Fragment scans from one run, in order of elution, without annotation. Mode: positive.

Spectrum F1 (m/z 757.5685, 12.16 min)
146.9828 Th, 7
175.1362 Th, 7
184.0738 Th, 7
203.1232 Th, 7
224.0686 Th, 7
268.0034 Th, 7
319.2023 Th, 7
371.2230 Th, 11
431.3411 Th, 8
515.3785 Th, 7
572.5072 Th, 7
672.5491 Th, 7
754.5286 Th, 16
757.5695 Th, 100

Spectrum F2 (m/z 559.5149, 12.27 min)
87.0545 Th, 13
110.0397 Th, 12
165.1193 Th, 14
197.0865 Th, 11
237.1164 Th, 10
261.1298 Th, 11
283.2588 Th, 11
305.1721 Th, 10
383.2455 Th, 12
396.3534 Th, 12
476.3130 Th, 12
513.4568 Th, 13
515.3173 Th, 19
559.5184 Th, 100

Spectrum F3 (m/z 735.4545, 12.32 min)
154.8299 Th, 11
183.8244 Th, 12
184.0767 Th, 100
185.0733 Th, 20
185.1284 Th, 14
213.1128 Th, 11
242.2828 Th, 12
253.2710 Th, 11
336.2246 Th, 11
391.2398 Th, 13
501.2765 Th, 11
673.4653 Th, 12
733.5527 Th, 18
735.4589 Th, 34

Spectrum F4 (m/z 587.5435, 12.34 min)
121.0674 Th, 15
265.2658 Th, 13
289.2030 Th, 11
521.1943 Th, 14
531.7348 Th, 14
541.7282 Th, 13
542.4872 Th, 12
543.2700 Th, 18
545.2827 Th, 15
583.3329 Th, 15
585.3560 Th, 14
585.4482 Th, 27
585.5344 Th, 37
587.5452 Th, 100

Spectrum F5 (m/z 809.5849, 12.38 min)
164.0108 Th, 14
184.0771 Th, 100
185.0817 Th, 9
600.4983 Th, 8
622.4916 Th, 8
664.4479 Th, 7
673.5175 Th, 21
747.4671 Th, 9
771.4913 Th, 10
804.5580 Th, 7
805.5405 Th, 12
806.5555 Th, 10
807.5649 Th, 8
809.5884 Th, 13

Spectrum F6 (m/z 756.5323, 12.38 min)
124.0915 Th, 15
184.0753 Th, 14
207.1370 Th, 17
243.1806 Th, 14
316.2079 Th, 14
345.2882 Th, 16
472.2771 Th, 15
547.3148 Th, 14
621.3794 Th, 14
692.9708 Th, 14
695.4639 Th, 20
696.4369 Th, 14
754.5308 Th, 100
754.6471 Th, 17

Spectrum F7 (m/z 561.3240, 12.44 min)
107.0888 Th, 14
167.1539 Th, 16
181.0814 Th, 14
185.1700 Th, 13
196.9948 Th, 14
201.0807 Th, 19
282.2934 Th, 15
295.1616 Th, 16
359.1974 Th, 14
515.3228 Th, 16
559.2498 Th, 17
559.3860 Th, 31
559.5178 Th, 100
561.3263 Th, 97

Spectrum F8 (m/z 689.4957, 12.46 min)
87.0508 Th, 13
116.0879 Th, 15
133.0699 Th, 11
134.0922 Th, 11
214.2581 Th, 13
267.1287 Th, 15
465.2398 Th, 17
577.3674 Th, 26
578.3925 Th, 12
633.4299 Th, 11
662.5954 Th, 14
686.4387 Th, 14
687.5509 Th, 12
689.4955 Th, 100

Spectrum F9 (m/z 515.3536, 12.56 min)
105.0719 Th, 8
201.8840 Th, 8
253.0848 Th, 8
256.2644 Th, 24
267.0570 Th, 10
283.2621 Th, 16
319.2908 Th, 10
336.8062 Th, 8
442.3838 Th, 10
470.3138 Th, 9
473.3363 Th, 9
512.5018 Th, 18
513.4057 Th, 9
515.3500 Th, 100

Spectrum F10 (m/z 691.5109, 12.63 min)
131.0370 Th, 9
133.0905 Th, 8
188.1131 Th, 9
283.2653 Th, 8
289.2247 Th, 9
459.4026 Th, 8
467.8130 Th, 10
468.2603 Th, 8
577.3598 Th, 9
579.3920 Th, 11
580.3842 Th, 9
689.4431 Th, 18
689.4966 Th, 31
691.5096 Th, 100

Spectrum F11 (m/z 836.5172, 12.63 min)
87.0508 Th, 14
109.1075 Th, 12
184.0774 Th, 24
193.1243 Th, 18
200.1242 Th, 16
229.1465 Th, 20
464.3046 Th, 13
504.3310 Th, 12
531.2607 Th, 18
552.2388 Th, 21
625.2266 Th, 13
652.5229 Th, 13
665.4896 Th, 13
836.5226 Th, 100

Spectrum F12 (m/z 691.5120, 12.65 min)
249.1078 Th, 6
313.2650 Th, 7
353.1130 Th, 5
379.2529 Th, 7
380.6750 Th, 5
441.1911 Th, 6
450.2475 Th, 5
577.3781 Th, 14
579.3926 Th, 11
607.3751 Th, 5
618.7495 Th, 5
687.5327 Th, 5
689.4927 Th, 24
691.5138 Th, 100

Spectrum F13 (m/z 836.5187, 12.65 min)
94.0632 Th, 17
117.0965 Th, 13
167.9841 Th, 13
184.0774 Th, 18
185.0782 Th, 13
229.1504 Th, 14
258.1519 Th, 13
316.1001 Th, 13
340.2482 Th, 17
455.2597 Th, 14
526.3124 Th, 13
777.5550 Th, 16
833.6921 Th, 13
836.5231 Th, 100

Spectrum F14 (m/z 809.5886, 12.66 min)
145.0861 Th, 8
164.0102 Th, 16
183.2278 Th, 8
184.0770 Th, 100
185.0808 Th, 12
185.1375 Th, 7
203.1297 Th, 8
229.1413 Th, 7
258.1583 Th, 7
673.5182 Th, 13
746.4874 Th, 14
771.4969 Th, 32
807.5937 Th, 18
809.5978 Th, 14

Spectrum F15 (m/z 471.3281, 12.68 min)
94.0726 Th, 14
121.0747 Th, 18
125.0658 Th, 17
163.0773 Th, 11
221.1240 Th, 11
282.1360 Th, 17
298.1020 Th, 12
329.1847 Th, 10
355.2183 Th, 14
371.2427 Th, 11
409.1751 Th, 10
469.3154 Th, 16
469.3800 Th, 11
471.3260 Th, 100

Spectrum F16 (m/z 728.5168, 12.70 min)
81.0834 Th, 11
146.9884 Th, 16
184.0756 Th, 100
239.2636 Th, 10
280.2634 Th, 10
361.2750 Th, 14
523.4714 Th, 15
525.4895 Th, 10
545.4561 Th, 23
585.5178 Th, 13
587.5181 Th, 12
669.4492 Th, 27
685.4310 Th, 14
728.5212 Th, 28

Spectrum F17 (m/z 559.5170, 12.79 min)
88.9584 Th, 18
151.0354 Th, 19
188.1136 Th, 25
217.1987 Th, 25
226.1091 Th, 21
236.1232 Th, 26
278.2832 Th, 20
469.3043 Th, 19
513.4534 Th, 21
515.3297 Th, 35
551.9729 Th, 20
557.4421 Th, 21
557.5065 Th, 27
559.5181 Th, 100

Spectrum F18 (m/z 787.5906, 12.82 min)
124.0924 Th, 16
164.0185 Th, 13
184.0773 Th, 63
185.0820 Th, 38
186.0750 Th, 11
186.1130 Th, 11
354.2755 Th, 16
385.2737 Th, 11
651.5375 Th, 100
652.5290 Th, 12
783.5623 Th, 15
784.5737 Th, 15
785.9932 Th, 15
787.5980 Th, 27

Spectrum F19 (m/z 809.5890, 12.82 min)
86.1044 Th, 12
98.9919 Th, 11
142.9085 Th, 11
146.9886 Th, 14
184.0784 Th, 100
185.0766 Th, 21
201.1630 Th, 10
206.1441 Th, 11
533.3643 Th, 10
673.5203 Th, 34
746.4783 Th, 11
771.4814 Th, 16
807.5894 Th, 25
809.5832 Th, 18

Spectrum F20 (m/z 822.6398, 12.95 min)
105.0761 Th, 13
117.0945 Th, 11
184.0757 Th, 12
184.1080 Th, 11
265.1863 Th, 11
562.3976 Th, 10
571.4662 Th, 13
583.8930 Th, 12
600.6700 Th, 10
621.4351 Th, 14
763.5256 Th, 12
819.5952 Th, 11
820.5795 Th, 11
822.6407 Th, 100

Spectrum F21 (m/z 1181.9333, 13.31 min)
247.1187 Th, 3
386.2868 Th, 3
511.6790 Th, 3
527.4786 Th, 4
537.3931 Th, 100
537.4934 Th, 5
538.3972 Th, 29
539.3981 Th, 16
567.1975 Th, 3
662.9539 Th, 5
667.5298 Th, 20
668.5302 Th, 14
669.5147 Th, 4
1145.2740 Th, 3

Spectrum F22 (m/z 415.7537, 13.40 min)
136.9309 Th, 5
184.0793 Th, 7
216.0661 Th, 5
228.9833 Th, 6
229.9820 Th, 6
311.2372 Th, 6
327.1564 Th, 5
367.1157 Th, 5
367.1939 Th, 100
368.1964 Th, 28
369.1974 Th, 7
385.0066 Th, 5
385.2014 Th, 9
386.2067 Th, 6

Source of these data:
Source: Mus musculus
Mass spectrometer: maXis
Preparation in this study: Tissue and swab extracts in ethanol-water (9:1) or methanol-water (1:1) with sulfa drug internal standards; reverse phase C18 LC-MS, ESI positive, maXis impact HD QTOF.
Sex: female
Method: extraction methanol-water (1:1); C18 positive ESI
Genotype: specific pathogen free
Health: healthy
Extract: methanol-water (1:1)
Data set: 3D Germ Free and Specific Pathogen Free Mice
